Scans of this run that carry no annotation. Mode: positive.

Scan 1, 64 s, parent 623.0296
540.0100:999 375.0742:935 182.9565:909 235.1113:845 417.2666:820 352.9402:782 308.1320:756 508.9614:756 331.9427:743 393.9735:628 477.9936:628 583.3176:628 186.9792:589 318.8448:589 426.9905:564 415.9602:538 430.3323:525 566.6026:512 414.0044:500 602.0204:487 248.9769:474 324.8716:474 290.9393:448 475.9922:448 604.1878:435 455.9933:410 519.1331:410

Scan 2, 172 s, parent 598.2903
513.2370:999 513.7452:500 429.2039:402 428.7013:373 217.1179:290 428.1992:285 341.1810:265 171.0742:236 512.4340:208 412.2169:206 513.2848:195 439.7521:177 570.7743:170 559.6312:168 533.6033:164 231.0963:159 86.0544:155 127.0896:153 284.0639:153 466.9718:153 413.1355:146 440.6905:146 377.8937:144 551.9366:144 420.0366:141 460.9263:139 466.0359:139 567.1850:139 428.2732:137 435.6765:137 470.2713:137 335.1666:133 512.2540:133 575.1946:133 125.0707:130 143.1125:130

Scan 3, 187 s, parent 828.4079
488.2011:999 828.4144:433 489.2007:309 587.2637:246 276.1175:129 341.2177:122 614.2755:115 664.3292:108 681.3513:103 306.1152:101 472.1709:100 242.1519:93 584.2498:91 243.1599:84 264.7416:82 663.2384:82 259.0981:80 682.3716:80 826.8403:80 254.1475:79 259.1407:79 390.1599:79 131.1167:77 302.1564:76 342.1570:76 356.1292:76 505.2062:76 574.4227:76 470.1042:74 470.1904:74 527.9705:74 130.0661:73 101.0651:72 213.0847:70 490.2266:70 577.4901:70

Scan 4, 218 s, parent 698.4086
373.1714:999 213.0889:476 355.1588:188 468.2750:177 161.0912:174 374.1754:153 326.2403:151 185.1872:142 486.2496:142 86.0932:139 116.0687:139 171.0238:139 361.0457:137 213.1600:135 294.2244:135 276.1191:132 578.0977:125 211.1611:123 390.8399:123 480.8105:121 652.2026:121 441.9899:118 698.4145:118 356.1672:116 600.7591:116 610.3499:116 679.7114:116 185.0844:114 185.1623:114 631.2708:114 590.9481:112 609.4332:112 288.9261:109 315.1401:109 327.1908:109 337.2701:109

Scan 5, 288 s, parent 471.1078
247.0475:999 248.0499:128 247.0771:115 255.0391:114 209.1209:84 86.0103:81 255.0835:78 222.0698:77 254.9661:74 166.0946:70 379.1705:70 182.0518:67 397.9256:67 332.9871:64 340.9819:63 142.9509:60 241.0712:60 434.0688:60 317.0237:59 122.0746:58 261.0324:57 337.2044:55 437.9871:55 211.0195:52 112.0816:51 135.0761:50 230.8942:50 276.9202:50 239.0232:49 245.0255:48 173.0156:45 207.0535:44 258.8403:41 441.1753:41 306.8742:39 234.9259:38

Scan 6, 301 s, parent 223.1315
179.0596:999 207.0549:288 180.0585:248 152.0470:232 128.0450:174 153.0399:151 179.0914:130 130.0367:126 147.0576:125 151.0360:114 107.0485:105 120.0426:105 129.0434:105 191.0019:105 170.0643:104 161.0911:100 157.0647:97 119.0515:91 188.9744:91 221.1848:90 171.0536:88 197.0740:88 92.0547:82 220.0864:77 155.0582:63 125.0686:58 135.0391:54 171.9582:47

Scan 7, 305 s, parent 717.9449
430.2952:999 412.2852:936 466.3180:609 413.2871:557 448.3077:547 504.2655:514 488.2969:370 467.3147:237 337.2508:234 522.2714:224 449.3132:189 489.3034:180 409.1900:138 505.2717:132 431.2996:124 255.1883:119 485.7836:115 419.9678:107 488.4330:107 327.1368:105 508.3884:105 591.3926:101 450.2522:95 311.0985:93 506.2860:93 320.2419:89 488.2486:89 520.2578:89 241.1051:88 412.0095:88 524.2825:88 319.2504:86 490.3191:86 553.7694:86 413.3542:84 590.1702:84

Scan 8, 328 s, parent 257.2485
159.0670:999 186.0904:331 130.0583:218 158.0621:210 132.0550:185 111.0023:171 172.0710:166 154.0251:163 162.0536:160 183.0614:157 93.0645:146 214.1203:146 185.0841:144 144.0430:141 173.1304:141 228.1385:138 168.0497:135 188.0654:135 160.9799:130 154.0597:124 239.1151:124 200.0682:121 175.0608:119 234.9500:119 210.0790:116 216.0531:116 106.0574:113 96.9961:108 95.0618:105 95.0928:105 145.0587:102 172.1119:102 177.0892:102 197.1185:102 131.0700:99 204.0920:97

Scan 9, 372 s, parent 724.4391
437.1911:999 438.1975:218 453.1757:134 367.8989:119 494.1429:110 133.0850:104 401.1915:104 293.0320:102 537.9656:102 442.1526:99 302.9484:97 307.2293:97 293.2124:92 568.9421:92 439.2021:89 158.9662:85 289.1421:85 313.3170:85 320.6652:85 598.2911:85 266.8808:84 371.1774:84 437.3090:84 591.1169:84 326.8168:79 428.4793:79 246.9177:77 475.0609:75 572.9805:74 354.1628:72 607.2707:72 381.0033:70 481.3159:70 492.8844:70 627.5302:69 331.1071:67

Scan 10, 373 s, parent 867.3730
453.1655:999 454.1738:196 455.1649:160 437.2001:142 573.9466:142 154.0474:136 228.1776:136 294.1730:134 572.0766:122 520.0579:120 140.0651:116 656.8959:116 332.2618:108 469.9220:106 264.8808:104 366.2764:104 394.9925:104 294.8552:102 623.8159:102 598.1159:100 705.2358:98 221.1227:96 684.3049:96 425.2881:94 755.2590:92 313.8707:90 349.2643:90 620.2761:90 265.1818:88 415.2110:88 455.2894:88 309.1310:86 406.2036:84 426.7979:84 526.9846:84 546.3194:84

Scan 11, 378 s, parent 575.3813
288.1944:999 289.1946:259 290.1993:132 469.0144:126 126.9160:124 258.0730:124 226.0416:122 398.9210:120 111.1155:117 235.1297:115 387.2128:115 445.2884:115 133.0826:111 310.1627:111 311.0806:111 415.1136:111 528.2811:109 346.1691:107 331.1248:105 321.1029:103 322.2615:103 203.9274:101 392.7437:97 302.0734:95 403.0486:95 255.1403:91 289.1710:91 307.1884:91 428.2238:91 301.0827:87 209.0574:86 464.7880:84 469.2211:84 335.1629:80 424.8698:76 473.9954:76

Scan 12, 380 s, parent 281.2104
159.0663:999 162.0546:724 121.0968:529 149.0190:491 242.1647:386 222.0784:370 178.9484:338 114.0493:328 91.0534:322 135.0482:322 150.0302:322 198.0938:312 196.2042:307 228.2616:307 119.0124:291 121.0356:291 214.1232:291 160.0708:285 172.0728:285 95.0826:280 129.8508:280 130.0728:280 144.0454:280 186.0930:280 225.1012:280 279.1405:280 184.0930:275 215.1279:275 186.1376:259 205.1527:259 240.0997:259 176.0696:254 279.0907:254 99.0034:248 173.0807:248 270.1914:248

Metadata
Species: Pseudomonas aeruginosa
MS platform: maXis
Study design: Pseudomonas aeruginosa strains were grown as cultures with or without bicarbonate, and the agar medium was sampled at positions through its depth and width (3D sectioning) for metabolomics. The design compares several strains (PAO1, PA14, and two cystic fibrosis isolates) with and without bicarbonate, along with medium controls.
Treatment: bicarbonate
Strain: PAO1
Study: Bicarbonate and Pseudomonas 3D
